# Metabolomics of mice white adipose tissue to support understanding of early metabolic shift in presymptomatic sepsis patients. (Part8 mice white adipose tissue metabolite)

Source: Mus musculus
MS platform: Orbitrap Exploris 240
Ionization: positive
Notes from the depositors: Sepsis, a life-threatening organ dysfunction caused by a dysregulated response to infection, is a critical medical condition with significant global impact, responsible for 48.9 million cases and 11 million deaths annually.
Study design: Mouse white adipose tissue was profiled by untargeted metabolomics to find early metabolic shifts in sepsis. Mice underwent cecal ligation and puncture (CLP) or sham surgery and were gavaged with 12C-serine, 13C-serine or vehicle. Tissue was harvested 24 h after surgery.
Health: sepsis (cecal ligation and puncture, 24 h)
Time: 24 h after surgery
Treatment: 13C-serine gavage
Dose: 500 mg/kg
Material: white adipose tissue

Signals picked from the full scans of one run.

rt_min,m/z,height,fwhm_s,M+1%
7.42,796.450,6.5e5,3,-
7.42,974.637,5.9e5,3,-
7.42,766.989,5.5e5,7,-
7.42,974.762,5.5e5,3,-
7.42,187.133,3.3e5,3,-
7.42,123.080,2.0e5,3,-
7.44,780.312,8.5e5,3,-
7.44,709.375,8.1e5,3,-
7.44,866.787,8.0e5,3,-
7.44,866.902,7.9e5,3,-
7.44,765.407,7.8e5,5,-
7.44,779.612,7.0e5,3,-
7.44,778.409,6.4e5,3,-
7.44,780.414,5.7e5,6,-
7.44,709.466,5.2e5,3,-
7.44,804.868,5.0e5,3,-
7.44,805.094,4.9e5,3,-
7.44,780.513,4.8e5,4,-
7.44,724.583,4.6e5,3,-
7.44,708.829,4.2e5,3,-
7.44,828.229,3.1e5,3,-
7.44,687.536,3.1e5,3,-
7.45,777.961,8.9e5,3,129
7.45,700.367,7.9e5,3,-
7.45,842.049,5.5e5,3,-
7.45,875.082,5.2e5,5,91
7.45,765.660,5.1e5,3,-
7.45,856.948,5.0e5,4,-
7.45,732.802,4.5e5,3,-
7.45,239.149,2.2e5,7,-
7.46,875.457,9.1e5,4,-
7.46,607.674,8.1e5,3,-
7.46,842.450,5.9e5,7,-
7.46,776.613,5.6e5,3,-
7.46,814.943,4.9e5,3,-
7.46,739.387,4.7e5,3,-
7.46,874.609,4.6e5,3,-
7.46,776.514,3.7e5,3,-
7.47,814.688,6.5e5,3,-
7.47,791.317,5.8e5,3,-
7.47,101.060,2.2e5,4,-
7.48,791.617,4.4e5,5,-
7.49,791.420,8.0e5,3,-
7.49,879.133,6.3e5,3,-
7.49,167.107,4.2e5,19,-
7.49,236.907,3.1e5,90,-
7.50,767.630,9.2e5,3,-
7.50,969.292,9.2e5,3,-
7.50,640.027,7.7e5,3,-
7.50,797.807,7.1e5,3,-
7.51,203.086,6.7e5,4,-
7.54,783.919,7.3e5,3,-
7.54,293.196,5.7e5,3,-
7.54,233.117,4.2e5,4,-
7.56,300.278,8.5e5,3,-
7.57,895.211,5.2e5,3,-
7.57,765.551,3.3e5,4,-
7.57,249.112,3.0e5,3,-
7.58,197.152,6.9e5,3,-
7.58,109.065,6.8e5,3,-
7.58,151.112,3.5e5,9,-
7.59,268.188,7.7e5,3,-
7.59,236.162,7.5e5,3,-
7.59,227.128,2.8e5,11,-
7.60,179.143,3.0e5,9,-
7.60,215.164,2.5e5,5,-
7.60,900.468,2.3e5,5,-
7.62,216.196,8.8e5,3,-
7.62,225.110,4.4e5,4,-
7.62,238.179,3.9e5,5,-
7.62,217.143,3.1e5,5,-
7.63,461.291,7.9e5,3,-
7.63,831.859,4.0e5,3,-
7.63,689.431,2.3e5,3,-
7.64,483.304,9.0e5,3,-
7.64,505.317,8.8e5,3,54
7.64,848.606,8.4e5,3,-
7.64,527.330,7.7e5,3,-
7.64,831.456,7.5e5,3,-
7.64,735.459,7.5e5,3,-
7.64,735.525,7.1e5,3,-
7.64,777.558,6.8e5,4,-
7.64,918.988,6.8e5,3,-
7.64,831.660,6.0e5,3,-
7.64,837.215,6.0e5,3,-
7.64,837.136,5.9e5,3,-
7.64,777.413,4.5e5,5,-
7.64,906.815,2.9e5,3,-
7.64,264.873,2.4e5,70,-
7.64,74.060,2.0e5,9,-
7.66,787.776,8.3e5,3,-
7.66,919.153,7.7e5,3,-
7.66,735.392,7.5e5,3,76
7.66,735.659,7.2e5,4,-
7.66,919.070,6.8e5,3,-
7.66,848.219,6.6e5,3,-
7.66,735.590,6.5e5,3,-
7.66,549.343,6.3e5,3,-
7.66,692.532,5.6e5,3,-
7.66,919.320,5.0e5,3,-
7.66,848.144,4.7e5,3,-
7.66,848.758,4.7e5,3,-
7.66,919.403,4.6e5,3,-
7.66,788.350,4.4e5,4,-
7.66,692.365,4.0e5,3,-
7.66,837.063,3.9e5,3,-
7.66,836.908,3.3e5,5,-
7.66,100.076,1.7e5,5,-
7.67,848.298,9.4e5,3,-
7.67,687.041,8.6e5,3,84
7.67,687.209,8.3e5,3,-
7.67,711.729,8.1e5,3,78
7.67,186.149,7.5e5,4,-
7.67,787.705,7.5e5,3,130
7.67,241.141,7.4e5,3,-
7.67,783.920,5.7e5,3,-
7.67,824.649,5.5e5,3,-
7.67,824.448,5.5e5,3,-
7.67,187.133,5.0e5,3,-
7.67,784.171,4.8e5,3,-
7.67,906.735,3.9e5,3,-
7.67,169.122,3.6e5,16,-
7.67,209.115,3.3e5,3,-
7.67,137.096,3.2e5,3,-
7.67,311.183,2.6e5,4,-
7.67,271.190,2.4e5,7,-
7.67,167.091,1.7e5,5,-
7.68,711.896,9.3e5,3,68
7.68,337.116,7.5e5,3,-
7.68,315.134,6.6e5,3,-
7.68,144.138,5.7e5,3,-
7.68,201.149,3.9e5,7,-
7.68,240.196,2.5e5,4,-
7.68,256.191,2.5e5,5,-
7.69,649.082,9.3e5,3,-
7.69,817.934,5.6e5,4,-
7.69,817.686,5.4e5,3,-
7.69,779.667,4.7e5,3,-
7.69,850.549,3.3e5,5,-
7.69,907.912,3.2e5,3,-
7.69,382.837,2.5e5,73,-
7.70,239.128,3.7e5,3,-
7.70,935.403,3.6e5,3,-
7.70,381.298,2.2e5,3,-
7.71,227.164,2.2e5,3,-
7.71,354.285,1.8e5,7,-
7.72,257.115,7.4e5,4,-
7.72,200.165,5.5e5,3,-
7.72,273.110,5.4e5,3,-
7.72,235.169,3.1e5,5,-
7.72,183.138,2.5e5,3,-
7.72,259.190,2.4e5,3,-
7.72,195.138,2.1e5,7,-
7.73,339.054,7.5e5,6,-
7.73,221.117,4.4e5,5,-
7.74,304.175,4.5e5,5,-
7.74,192.138,4.2e5,3,-
7.75,199.180,5.3e5,4,-
7.75,151.148,3.4e5,3,-
7.77,762.765,9.3e5,6,-
7.77,227.212,8.5e5,3,-
7.77,889.975,8.1e5,5,-
7.77,712.182,6.7e5,5,-
7.77,821.285,6.5e5,3,-
7.77,970.791,5.4e5,3,-
7.77,95.085,5.3e5,9,-
7.77,246.222,4.1e5,5,-
7.77,97.101,3.9e5,5,-
7.77,314.850,3.7e5,75,-
7.77,133.101,3.2e5,3,-
7.77,121.101,2.3e5,13,-
7.78,762.910,9.1e5,5,-
7.78,970.701,8.1e5,3,-
7.78,821.822,7.0e5,4,-
7.78,890.142,6.1e5,5,-
7.78,890.226,6.0e5,3,-
7.78,970.520,5.1e5,3,-
7.78,766.903,4.9e5,3,-
7.78,712.115,4.3e5,3,-
7.78,822.055,4.3e5,3,-
7.78,823.283,3.0e5,5,-
7.78,85.065,2.4e5,5,-
7.78,763.334,2.4e5,3,-
7.79,890.307,5.6e5,3,-
7.79,255.158,5.5e5,7,-
7.79,241.178,5.4e5,3,-
7.79,335.221,4.1e5,3,-
7.79,279.093,3.4e5,3,-
7.79,123.117,2.2e5,42,-
7.79,88.968,2.2e5,74,-
7.80,798.495,6.2e5,4,-
7.80,712.314,5.6e5,4,-
7.80,195.138,4.5e5,4,-
7.80,123.080,2.6e5,26,-
7.81,859.762,8.8e5,4,-
7.81,931.324,5.8e5,5,-
7.81,859.686,5.6e5,5,-
7.81,931.242,5.4e5,4,-
7.81,931.407,5.2e5,3,-
7.81,798.210,5.0e5,4,-
